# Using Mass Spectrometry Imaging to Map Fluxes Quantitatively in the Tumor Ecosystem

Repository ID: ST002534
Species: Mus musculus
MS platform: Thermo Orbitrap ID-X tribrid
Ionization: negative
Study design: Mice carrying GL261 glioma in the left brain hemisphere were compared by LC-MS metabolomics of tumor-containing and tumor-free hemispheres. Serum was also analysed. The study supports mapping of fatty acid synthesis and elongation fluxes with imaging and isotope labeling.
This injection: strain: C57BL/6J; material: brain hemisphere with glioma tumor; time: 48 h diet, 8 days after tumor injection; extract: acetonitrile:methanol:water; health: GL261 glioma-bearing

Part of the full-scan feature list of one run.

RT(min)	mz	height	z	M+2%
13.50	180.952	1.4e4	-	-
13.50	114.980	1.2e4	-	-
13.50	100.965	8.5e3	-	-
13.50	154.915	8.0e3	-	-
13.50	382.818	6.7e3	-	-
13.50	166.936	6.6e3	-	-
13.50	234.895	5.7e3	-	-
13.50	107.934	5.2e3	-	-
13.50	304.870	5.0e3	-	-
13.50	464.764	4.4e3	-	-
13.50	244.932	3.9e3	-	-
13.50	296.895	3.3e3	-	-
13.50	262.878	3.1e3	-	-
13.50	74.968	3.0e3	-	-
13.50	356.832	2.9e3	-	-
13.50	140.940	2.8e3	-	-
13.50	102.056	2.3e3	-	-
13.50	404.826	2.1e3	-	-
13.50	94.983	1.7e3	-	-
13.53	194.908	1.0e4	-	-
13.53	290.861	7.2e3	-	-
13.53	94.993	7.2e3	-	-
13.53	320.844	6.4e3	-	-
13.53	278.852	5.5e3	-	-
13.53	196.926	5.2e3	-	-
13.53	282.888	4.7e3	-	-
13.53	212.909	3.9e3	-	-
13.53	398.792	3.9e3	-	-
13.53	160.947	3.5e3	-	-
13.53	420.800	3.4e3	-	-
13.53	480.737	3.0e3	-	-
13.53	116.964	2.7e3	-	-
13.53	344.824	2.4e3	-	-
13.53	580.693	1.8e3	-	-
13.56	276.854	2.4e4	-	-
13.56	72.969	1.5e4	-	-
13.56	358.799	1.3e4	-	-
13.56	220.884	7.6e3	-	-
13.56	93.001	5.8e3	-	-
13.56	458.756	3.7e3	-	-
13.56	414.766	3.3e3	-	-
13.56	360.797	3.1e3	-	-
13.56	114.936	2.3e3	-	-
13.60	95.986	2.7e4	-	-
13.60	116.962	6.7e3	-	-
13.60	88.040	5.9e3	-	-
13.60	83.025	5.5e3	-	-
13.60	160.953	5.4e3	-	-
13.60	240.858	2.3e3	-	-
13.60	116.978	2.0e3	-	-
13.63	154.915	2.8e4	-	-
13.63	114.980	1.9e4	-	-
13.63	100.965	1.8e4	-	-
13.63	144.954	1.4e4	-	-
13.63	294.826	7.5e3	-	-
13.63	93.019	6.0e3	-	-
13.63	74.968	5.7e3	-	-
13.63	182.910	5.0e3	-	-
13.63	156.914	3.5e3	-	-
13.63	296.874	2.0e3	-	-
13.63	159.006	1.8e3	-	-
13.66	292.828	2.8e4	-	-
13.66	260.906	2.6e4	1	13
13.66	156.944	2.1e4	-	-
13.66	94.980	1.7e4	-	-
13.66	158.970	1.6e4	-	-
13.66	336.817	1.5e4	-	-
13.66	374.773	1.1e4	-	-
13.66	250.869	1.1e4	-	-
13.66	196.926	9.9e3	-	-
13.66	436.774	8.8e3	-	-
13.66	210.882	8.5e3	-	-
13.66	312.869	6.8e3	-	-
13.66	388.781	4.3e3	-	-
13.66	376.771	4.2e3	-	-
13.66	298.862	4.0e3	-	-
13.66	338.815	3.8e3	-	-
13.66	474.730	3.2e3	-	-
13.66	496.711	2.8e3	-	-
13.66	430.739	2.8e3	-	-
13.66	242.895	2.6e3	-	-
13.66	438.771	2.5e3	-	-
13.66	512.687	2.3e3	-	-
13.66	536.730	2.0e3	-	-
13.66	450.781	1.9e3	-	-
13.66	476.729	1.8e3	-	-
13.69	306.835	7.9e3	-	-
13.69	94.993	7.7e3	-	-
13.69	95.980	7.1e3	-	-
13.69	173.496	5.3e3	-	-
13.69	350.825	4.1e3	-	-
13.69	139.976	3.7e3	-	-
13.69	133.014	2.5e3	-	-
13.69	488.738	2.4e3	-	-
13.69	308.833	1.8e3	-	-
13.69	212.880	1.8e3	-	-
13.76	92.025	4.7e3	-	-
13.79	91.031	6.0e3	-	-
13.79	161.945	2.5e3	-	-
13.79	116.964	2.3e3	-	-
